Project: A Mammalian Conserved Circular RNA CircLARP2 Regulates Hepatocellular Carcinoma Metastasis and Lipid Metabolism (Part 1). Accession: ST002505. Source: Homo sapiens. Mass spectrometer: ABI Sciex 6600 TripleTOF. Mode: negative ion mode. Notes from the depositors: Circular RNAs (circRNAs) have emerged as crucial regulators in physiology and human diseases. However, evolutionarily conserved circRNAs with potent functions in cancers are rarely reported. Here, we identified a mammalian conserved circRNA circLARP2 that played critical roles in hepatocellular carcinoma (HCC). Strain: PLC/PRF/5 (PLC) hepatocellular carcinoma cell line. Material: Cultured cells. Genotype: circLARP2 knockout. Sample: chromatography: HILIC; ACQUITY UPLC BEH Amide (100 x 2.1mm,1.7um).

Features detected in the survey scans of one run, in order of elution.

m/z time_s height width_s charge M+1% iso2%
881.688 822 1.1e5 6 - - -
1223.839 823 3.5e5 7 1 92 26
891.684 823 2.5e5 18 - - -
640.590 823 2.1e5 7 - - -
787.675 823 2.0e5 6 1 50 -
1238.676 823 1.6e5 5 - - -
379.270 823 1.2e5 27 - - -
231.932 824 8.0e5 52 - - -
982.677 824 7.5e5 8 1 68 22
1035.735 824 7.1e5 6 1 60 25
1148.704 824 6.5e5 6 1 62 23
1170.688 824 4.1e5 6 1 73 -
1076.704 824 4.1e5 6 1 58 52
1222.708 824 3.1e5 5 1 71 -
265.149 824 2.5e5 27 - - -
1108.713 824 2.2e5 5 1 65 -
1730.342 824 2.2e5 4 1 78 67
1050.666 824 2.1e5 7 1 57 -
1177.834 824 2.1e5 5 1 61 -
732.594 824 2.0e5 7 - - -
714.629 824 1.7e5 5 - - -
1216.690 824 1.7e5 4 1 56 -
668.620 824 1.6e5 7 - - -
377.274 824 1.2e5 36 - - -
221.155 824 1.2e5 59 - - -
934.697 824 1.1e5 6 - - -
245.984 824 1.0e5 32 - - -
953.698 825 1.2e6 6 1 50 16
825.689 825 9.6e5 8 1 69 -
1040.726 825 8.9e5 5 1 69 27
1102.703 825 7.9e5 6 1 84 33
632.601 825 7.8e5 7 - - -
759.609 825 3.9e5 18 1 35 -
1018.140 825 2.8e5 6 - - -
829.657 825 1.9e5 16 - - -
1070.713 825 1.8e5 5 - - -
1117.664 825 1.3e5 4 1 91 -
904.661 825 1.3e5 7 1 81 -
1015.668 825 1.3e5 6 - - -
1022.691 825 1.2e5 5 - - -
491.361 825 1.2e5 7 - - -
862.657 826 7.6e5 8 1 62 -
854.669 826 5.7e5 9 1 62 -
1019.323 826 2.5e5 7 - - -
884.680 826 1.6e5 9 - - -
1757.363 826 1.5e5 6 - - -
940.706 827 1.2e6 9 1 60 21
1195.817 827 3.0e5 6 - - -
873.642 827 2.1e5 21 - - -
964.704 827 1.8e5 13 1 86 -
1456.235 829 6.6e5 6 1 79 47
1700.404 829 4.1e5 6 1 97 55
1754.417 829 4.0e5 5 1 84 -
1729.382 829 3.4e5 6 1 122 75
1754.920 829 3.2e5 4 - - -
1597.305 829 2.5e5 7 1 98 -
858.672 829 2.3e5 9 - - -
1182.813 830 7.8e5 6 1 63 30
872.639 830 4.5e5 23 - - -
943.658 830 4.5e5 14 - - -
973.676 830 3.9e5 12 - - -
1703.376 830 2.4e5 8 1 88 60
215.051 830 1.6e5 8 - - -
860.153 831 9.8e5 11 1 53 17
859.213 831 8.8e5 10 - - -
1674.889 831 6.1e5 7 1 114 -
874.637 831 3.6e5 9 1 56 -
1004.620 831 2.6e5 12 1 78 -
693.569 831 2.3e5 11 - - -
802.634 831 1.5e5 6 - - -
1732.383 831 1.1e5 9 - - -
930.694 832 4.8e5 16 - - -
938.688 832 3.1e5 10 1 60 -
1482.247 832 3.0e5 9 1 79 52
217.767 832 1.3e5 14 - - -
1509.266 833 2.3e5 5 - - -
1664.361 834 2.2e5 9 1 79 75
945.665 834 1.6e5 13 - - -
903.719 834 1.5e5 10 - - -
728.644 835 4.8e5 7 1 43 -
667.555 835 2.7e5 13 1 57 -
824.622 835 1.3e5 7 - - -
872.685 836 8.9e5 8 1 59 20
876.686 836 6.6e5 14 1 55 13
826.683 836 5.5e5 7 1 46 -
974.680 836 3.0e5 13 - - -
975.672 836 1.7e5 13 - - -
867.663 836 9.9e4 7 - - -
1057.640 837 6.3e5 9 1 60 21
944.663 837 3.5e5 14 - - -
634.616 837 2.0e5 4 1 51 -
834.661 837 1.8e5 9 1 66 -
983.679 837 1.2e5 8 - - -
1072.605 837 1.0e5 4 - - -
1194.815 838 7.3e5 7 1 69 34
917.653 838 5.8e5 8 1 58 52
785.627 838 3.3e5 7 1 25 -
1125.627 838 3.2e5 6 - - -
1011.642 838 2.7e5 7 1 76 -
987.643 838 1.4e5 7 - - -
654.607 839 9.6e5 6 1 49 12
1063.657 839 8.8e5 7 1 50 23
985.640 839 2.8e5 7 - - -
1053.627 839 1.6e5 6 - - -
256.956 839 1.5e5 10 - - -
1041.660 839 1.4e5 7 - - -
1262.801 839 1.4e5 5 1 74 -
778.616 839 1.3e5 6 1 52 -
1079.629 839 1.2e5 6 1 96 -
608.601 839 1.1e5 6 1 52 -
747.567 839 1.0e5 12 - - -
1131.645 840 2.8e5 8 1 67 -
744.559 840 1.7e5 18 1 57 -
1199.632 840 1.5e5 5 1 57 -
1002.755 840 1.3e5 8 1 56 -
1057.748 840 1.1e5 8 1 87 -
264.935 840 9.9e4 8 - - -
624.595 841 2.5e5 6 1 45 -
1046.778 841 1.6e5 5 1 72 -
954.702 841 1.5e5 11 - - -
230.956 841 1.2e5 6 - - -
1021.691 841 1.1e5 6 - - -
242.944 842 9.2e5 12 - - -
248.961 842 6.6e5 11 - - -
310.932 842 5.7e5 11 - - -
316.949 842 5.1e5 9 - - -
844.690 842 4.5e5 6 - - -
304.915 842 4.2e5 11 - - -
894.625 842 4.0e5 9 - - -
384.937 842 2.3e5 9 - - -
910.696 842 1.7e5 6 - - -
446.908 842 1.6e5 9 - - -
724.648 842 1.4e5 21 - - -
1575.303 842 1.2e5 6 - - -
372.903 842 1.2e5 5 - - -
742.543 842 1.1e5 9 - - -
440.890 842 1.0e5 7 - - -
514.895 842 9.8e4 6 - - -
731.633 843 5.1e5 10 1 54 16
791.540 843 4.7e5 8 1 50 -
1507.318 843 4.1e5 8 1 109 62
378.920 843 3.9e5 10 - - -
734.633 843 1.3e5 8 - - -
833.615 843 1.3e5 42 - - -
716.528 843 1.3e5 13 - - -
452.925 843 1.2e5 7 - - -
288.937 843 1.2e5 9 - - -
791.605 843 1.1e5 8 - - -
1577.310 843 9.7e4 4 - - -
1330.217 845 6.4e5 6 1 73 52
774.531 845 6.1e5 8 1 38 -
986.754 845 5.8e5 6 - - -
771.645 845 4.6e5 8 1 55 -
390.376 845 3.9e5 7 1 28 -
1100.747 845 3.5e5 7 1 62 -
984.748 845 3.5e5 9 1 70 -
876.652 845 2.6e5 8 1 65 -
828.598 845 2.5e5 6 1 54 -
1408.232 845 2.3e5 4 1 111 -
822.580 845 1.7e5 6 - - -
952.744 845 1.6e5 10 1 60 -
1474.259 845 1.3e5 4 - - -
896.677 845 1.2e5 10 - - -
736.649 846 1.1e6 9 1 56 15
974.755 846 1.0e6 7 1 56 24
836.702 846 8.9e5 7 1 57 21
806.600 846 7.3e5 9 1 67 -
950.696 846 6.6e5 6 1 49 -
1088.748 846 6.1e5 6 1 80 -
895.629 846 2.4e5 9 - - -
226.966 846 1.8e5 10 - - -
762.583 846 1.7e5 6 - - -
1018.683 846 1.5e5 4 1 92 -
218.983 846 1.3e5 10 - - -
726.544 846 1.2e5 9 - - -
294.954 846 1.1e5 9 - - -
730.577 846 1.0e5 10 - - -
940.803 846 1.0e5 7 - - -
1411.909 847 5.6e5 8 1 84 46
868.609 847 3.2e5 8 1 51 -
1156.734 847 2.1e5 6 - - -
796.627 847 1.8e5 10 - - -
616.606 847 1.1e5 5 - - -
844.608 847 9.8e4 14 - - -
1314.230 848 7.8e5 5 1 101 48
1504.316 848 4.6e5 6 1 100 54
1479.897 848 2.2e5 6 1 70 -
1365.903 848 1.8e5 5 1 58 -
765.523 848 1.7e5 9 - - -
1011.768 848 1.6e5 9 - - -
722.633 848 1.2e5 11 - - -
650.611 849 1.2e6 8 1 46 16
1060.656 849 4.2e5 11 - - -
770.611 849 3.9e5 15 1 53 -
918.622 849 2.7e5 7 1 77 -
1305.206 849 1.9e5 4 - - -
735.634 849 1.3e5 14 - - -
680.623 850 1.1e6 8 1 52 -
1478.300 850 6.8e5 6 1 92 59
780.585 850 5.7e5 7 1 60 -
888.727 850 4.1e5 6 - - -
1288.216 850 3.9e5 6 1 94 -
705.618 850 3.3e5 8 - - -
878.670 850 3.3e5 8 1 44 -
666.916 850 3.2e5 5 - - -
364.360 850 1.7e5 9 - - -
700.532 850 1.4e5 27 - - -
908.658 850 1.3e5 7 - - -
401.079 850 9.6e4 17 - - -
1622.379 851 9.4e5 6 1 115 48
940.652 851 5.7e5 10 1 57 -
748.513 851 5.3e5 6 1 41 -
857.141 851 4.6e5 7 1 46 -
711.636 851 3.8e5 5 - - -
666.282 851 2.7e5 6 1 49 -
1010.762 851 2.1e5 13 - - -
697.619 851 2.0e5 7 - - -
754.658 851 1.2e5 11 - - -
1736.373 852 1.2e6 7 1 96 58
986.651 852 7.0e5 8 1 60 23
970.671 852 5.7e5 7 1 49 -
895.702 852 5.2e5 7 1 50 27
856.218 852 4.7e5 9 1 67 -
955.608 852 4.2e5 8 1 51 -
1008.638 852 2.8e5 11 1 50 -
1685.396 852 2.7e5 7 1 115 47
1658.356 852 2.7e5 6 1 88 73
916.651 852 1.9e5 9 - - -
708.612 852 1.9e5 9 - - -
672.634 853 2.8e5 6 1 48 -
682.634 853 2.8e5 7 - - -
938.600 853 2.3e5 6 - - -
1727.347 853 1.4e5 6 - - -
221.155 853 1.1e5 26 - - -
696.615 854 2.4e5 6 - - -
663.538 854 2.3e5 7 - - -
1054.639 854 2.2e5 9 1 69 -
1076.620 854 2.2e5 10 - - -
978.756 854 2.0e5 12 - - -
1061.657 854 1.7e5 13 - - -
1023.596 854 1.2e5 6 - - -
801.688 854 1.2e6 9 1 44 15
914.648 854 3.4e5 10 1 63 -
728.644 854 2.5e5 5 1 47 -
991.667 854 2.0e5 9 - - -
1741.386 854 1.9e5 5 1 120 -
948.711 854 1.7e5 8 1 61 -
982.637 854 1.5e5 8 - - -
928.704 856 6.6e5 11 - - -
1100.747 856 3.8e5 6 1 58 -
851.682 856 2.0e5 9 - - -
732.635 856 1.5e5 7 - - -
1128.644 856 1.4e5 4 - - -
1509.331 856 1.2e5 4 - - -
1127.644 856 9.8e4 7 - - -
736.649 857 7.2e5 8 - - -
1340.245 857 2.9e5 6 1 103 51
692.955 857 2.1e5 8 1 44 -
1059.658 857 1.4e5 8 - - -
919.669 857 1.2e5 6 1 63 -
1168.737 857 1.2e5 5 - - -
652.627 857 1.1e5 5 - - -
898.694 858 9.1e5 12 1 61 -
997.686 858 6.1e5 8 1 45 17
698.633 858 5.3e5 7 1 52 -
774.530 858 4.4e5 9 - - -
711.618 858 3.1e5 6 - - -
1065.674 858 2.6e5 7 1 46 -
791.540 858 2.4e5 7 1 56 -
686.597 858 2.1e5 8 - - -
983.733 858 1.8e5 9 1 69 -
1330.218 858 1.6e5 4 1 124 -
828.598 858 1.3e5 5 - - -
1063.660 858 1.1e5 23 - - -
722.633 858 1.1e5 7 - - -
726.544 858 1.0e5 9 1 59 -
1133.660 858 1.0e5 5 - - -
808.604 858 9.8e4 5 - - -
1249.856 859 7.1e5 7 1 72 26
1203.852 859 2.5e5 9 1 88 41
1317.844 859 1.6e5 9 1 88 31
831.599 859 1.6e5 69 - - -
996.677 859 1.5e5 21 - - -
868.608 859 1.0e5 9 - - -
781.512 859 1.0e5 4 - - -
902.688 860 5.9e5 11 1 53 17
966.679 860 1.1e5 13 1 64 -
1009.687 862 6.3e5 10 1 65 19
1003.670 862 2.0e5 10 1 47 -
863.680 862 1.6e5 14 1 66 65
1139.648 862 1.3e5 9 1 58 -
931.666 862 1.3e5 10 1 71 56
890.704 862 1.1e5 9 1 57 29
815.697 862 1.1e5 14 - - -
986.760 863 6.2e5 19 - - -
960.747 863 5.5e5 9 1 63 19
1077.676 863 2.9e5 10 1 69 -
1071.657 863 1.7e5 10 1 62 -
1145.664 863 1.5e5 9 1 72 -
999.655 863 1.0e5 8 1 53 57
1028.732 863 9.8e4 6 1 64 -
872.569 864 1.3e5 49 - - -
1009.751 864 1.2e5 17 - - -
1276.818 865 4.1e5 7 1 65 26
1198.803 865 1.6e5 6 1 67 58
1344.807 865 1.5e5 7 1 68 35
1054.749 865 1.3e5 12 1 59 -
900.709 866 4.9e5 17 1 55 -
987.763 866 4.2e5 19 1 41 13
1012.778 866 3.2e5 11 1 78 31
1162.826 866 2.1e5 7 1 76 -
790.601 866 1.6e5 97 - - -
968.695 866 1.1e5 15 1 64 -
793.555 866 1.0e5 6 1 65 -
711.629 867 9.9e5 6 1 45 12
762.626 867 8.1e5 6 1 51 11
776.547 867 3.6e5 11 1 53 -
808.622 867 3.1e5 7 1 57 -
738.665 867 2.3e5 14 1 55 -
884.724 867 1.9e5 6 - - -
938.696 869 5.0e5 7 - - -
872.716 869 4.1e5 7 - - -
862.673 869 1.7e5 7 - - -
1006.684 869 1.6e5 7 - - -
662.613 870 1.9e5 6 - - -
916.664 870 1.9e5 12 - - -
950.727 870 1.2e5 14 1 76 31
622.617 872 8.8e5 7 1 46 11
812.702 872 6.8e5 7 1 55 14
926.695 872 6.7e5 7 - - -
736.612 872 4.7e5 7 1 50 13
942.680 872 4.1e5 9 1 63 19
994.683 872 2.3e5 6 - - -
750.529 872 1.9e5 7 1 42 -
782.602 872 1.5e5 7 1 50 -
924.715 873 2.3e5 11 1 60 -
990.722 873 1.4e5 9 1 62 -
840.653 873 1.3e5 10 1 56 -
230.956 873 1.2e5 55 - - -
1078.655 873 1.2e5 5 1 68 -
660.633 875 7.3e5 6 1 53 14
723.629 875 5.8e5 6 1 49 -
774.627 875 3.7e5 6 1 47 14
788.547 875 2.0e5 11 1 55 -
820.616 875 1.3e5 6 1 65 -
666.643 876 7.0e5 7 1 49 -
810.643 876 6.0e5 11 1 51 22
702.621 876 5.8e5 6 1 45 39
729.640 876 2.0e5 7 1 50 -
780.638 876 1.8e5 7 1 65 -
720.656 876 1.6e5 9 1 48 -
878.630 876 1.2e5 13 1 57 -
814.637 877 2.6e5 9 1 55 -
758.610 877 2.1e5 9 1 45 -
243.948 878 1.0e5 73 - - -
852.614 879 4.0e5 11 1 48 -
1306.218 879 2.3e5 5 1 86 64
719.634 879 1.9e5 7 1 41 -
920.600 879 1.6e5 9 1 47 23
680.938 879 1.4e5 7 - - -
902.735 879 1.2e5 7 1 72 -
824.702 880 7.5e5 8 1 60 15
938.695 880 7.3e5 8 1 54 28
860.681 880 6.2e5 5 1 52 48
762.530 880 5.6e5 8 1 49 11
794.600 880 5.4e5 8 1 59 21
724.650 880 4.6e5 6 1 44 13
1316.247 880 2.5e5 5 1 98 48
1006.684 880 2.4e5 8 1 55 26
779.539 880 2.3e5 8 1 54 -
887.693 880 1.6e5 7 - - -
816.600 880 1.3e5 6 - - -
714.545 880 1.1e5 8 1 51 -
769.510 880 1.1e5 9 1 56 -
710.634 881 7.8e5 7 1 56 -
664.628 881 7.4e5 9 1 44 -
662.613 881 5.1e5 6 1 38 -
844.684 881 2.9e5 12 1 67 -
648.633 881 2.5e5 9 - - -
945.731 881 1.7e5 10 - - -
1198.719 881 1.2e5 7 1 71 41
1104.736 881 1.2e5 9 1 78 59
1114.765 882 1.3e6 9 1 64 22
1182.752 882 4.6e5 7 1 62 26
700.603 882 2.4e5 8 1 55 -
1250.739 882 1.8e5 7 1 62 29
882.700 882 1.5e5 13 1 66 -
1068.758 882 1.3e5 8 1 72 -
1130.734 882 1.1e5 7 1 83 -
1063.767 882 1.0e5 6 1 49 -
968.740 882 1.0e5 17 1 61 -
1176.737 882 1.0e5 6 1 62 -
1010.710 883 6.7e5 11 1 66 25
1036.748 883 3.9e5 9 1 56 45
1078.698 883 3.0e5 12 1 67 26
669.625 885 2.6e5 8 - - -
1146.686 885 1.5e5 10 1 58 23
932.694 885 1.2e5 11 - - -
958.676 886 2.9e5 9 1 53 16
1004.776 886 1.3e5 10 1 57 -
